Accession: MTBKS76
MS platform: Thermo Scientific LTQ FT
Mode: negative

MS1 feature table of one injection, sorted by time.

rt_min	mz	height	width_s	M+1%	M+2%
30.35	1102.523	4.0e3	9	-	-
30.35	1286.523	2.9e3	9	-	-
30.35	473.204	2.1e3	16	-	-
30.39	512.224	1.1e4	13	20	-
30.39	398.230	4.0e3	15	-	-
30.39	686.188	3.9e3	13	-	-
30.39	180.973	2.3e3	41	-	-
30.39	322.123	2.2e3	169	-	-
30.39	688.184	1.9e3	13	-	-
30.42	618.201	1.3e4	15	25	71
30.42	417.177	1.1e4	22	18	-
30.42	1288.524	5.7e3	15	71	-
30.42	434.207	4.3e3	18	-	-
30.42	314.950	4.0e3	179	-	-
30.42	747.342	3.5e3	15	-	-
30.42	580.211	3.0e3	13	-	-
30.42	265.971	2.2e3	28	-	-
30.42	222.765	1.8e3	23	-	-
30.46	1326.517	1.9e4	8	59	81
30.46	394.108	1.8e4	416	-	-
30.46	312.193	1.6e4	15	13	-
30.46	1142.519	1.4e4	11	49	49
30.46	266.188	1.3e4	15	16	-
30.46	474.178	1.1e4	15	29	-
30.46	520.183	9.9e3	15	31	-
30.46	641.211	7.3e3	13	25	-
30.46	486.158	6.7e3	15	-	-
30.46	373.187	6.6e3	20	-	-
30.46	1169.548	6.1e3	39	-	-
30.46	1214.684	4.4e3	176	-	-
30.46	1186.471	4.3e3	8	-	-
30.46	1210.509	4.2e3	13	-	-
30.46	386.125	4.0e3	20	-	-
30.46	1188.470	4.0e3	8	-	-
30.46	380.181	4.0e3	15	-	-
30.46	542.165	3.9e3	13	-	-
30.46	364.086	3.7e3	15	-	-
30.46	1214.471	3.7e3	11	44	-
30.46	694.149	3.5e3	11	-	-
30.46	488.155	3.5e3	13	-	-
30.46	485.165	3.2e3	22	-	-
30.46	615.299	2.6e3	17	-	-
30.46	366.084	2.2e3	13	-	-
30.46	639.144	2.2e3	17	-	-
30.46	463.983	2.0e3	8	-	-
30.46	179.056	1.8e3	101	-	-
30.49	1106.543	5.6e3	15	68	-
30.49	1282.511	4.0e3	8	-	-
30.49	637.148	3.3e3	17	-	-
30.49	671.220	2.7e3	9	-	-
30.49	659.130	1.8e3	15	-	-
30.53	863.395	3.7e3	11	-	-
30.53	374.201	2.3e3	14	-	-
30.57	162.954	4.8e3	65	-	-
30.60	1136.667	3.7e3	133	-	-
30.60	550.194	3.3e3	16	-	-
30.60	463.089	3.2e3	18	-	-
30.64	492.152	2.1e3	14	-	-
30.68	395.112	3.4e3	409	-	-
30.68	635.221	1.9e3	12	-	-
30.73	1345.637	1.5e4	12	65	25
30.73	1391.642	5.0e3	10	73	-
30.73	718.319	4.9e3	12	73	-
30.73	1156.467	2.2e3	14	85	69
30.73	566.224	2.1e3	19	-	-
30.76	1268.511	1.6e4	17	63	81
30.76	1084.514	1.4e4	12	47	40
30.76	1048.538	6.2e3	14	53	-
30.76	1230.522	5.6e3	16	79	-
30.76	1148.701	4.1e3	176	-	-
30.76	1224.502	3.9e3	12	-	-
30.76	1128.465	3.3e3	12	83	107
30.76	545.262	2.7e3	19	-	-
30.76	1336.501	2.5e3	14	79	98
30.76	1137.664	2.2e3	141	-	-
30.76	1138.572	2.1e3	19	72	-
30.80	498.236	1.4e4	21	28	-
30.80	1092.527	3.3e3	27	67	-
30.80	268.962	2.2e3	51	-	-
30.84	207.060	4.4e3	55	-	-
30.84	479.161	2.5e3	14	-	-
30.84	1093.527	1.9e3	14	-	-
30.88	1111.535	5.9e3	27	-	-
30.97	429.141	5.6e3	15	-	-
30.97	1342.645	2.0e3	12	-	-
31.09	1268.514	1.0e4	12	60	94
31.09	1084.516	6.8e3	14	55	-
31.09	1048.538	3.8e3	12	50	-
31.09	1224.501	3.0e3	9	-	-
31.09	502.267	2.9e3	16	-	-
31.09	1156.465	2.1e3	12	-	-
31.09	903.486	1.9e3	25	-	-
31.13	521.168	3.3e3	17	-	-
31.16	949.470	1.0e4	14	49	-
31.16	1220.540	4.2e3	12	43	-
31.16	915.356	3.2e3	12	-	-
31.16	287.953	2.3e3	146	-	-
31.16	683.222	2.1e3	14	-	-
31.16	659.204	1.9e3	14	39	-
31.20	1078.550	9.6e3	14	59	-
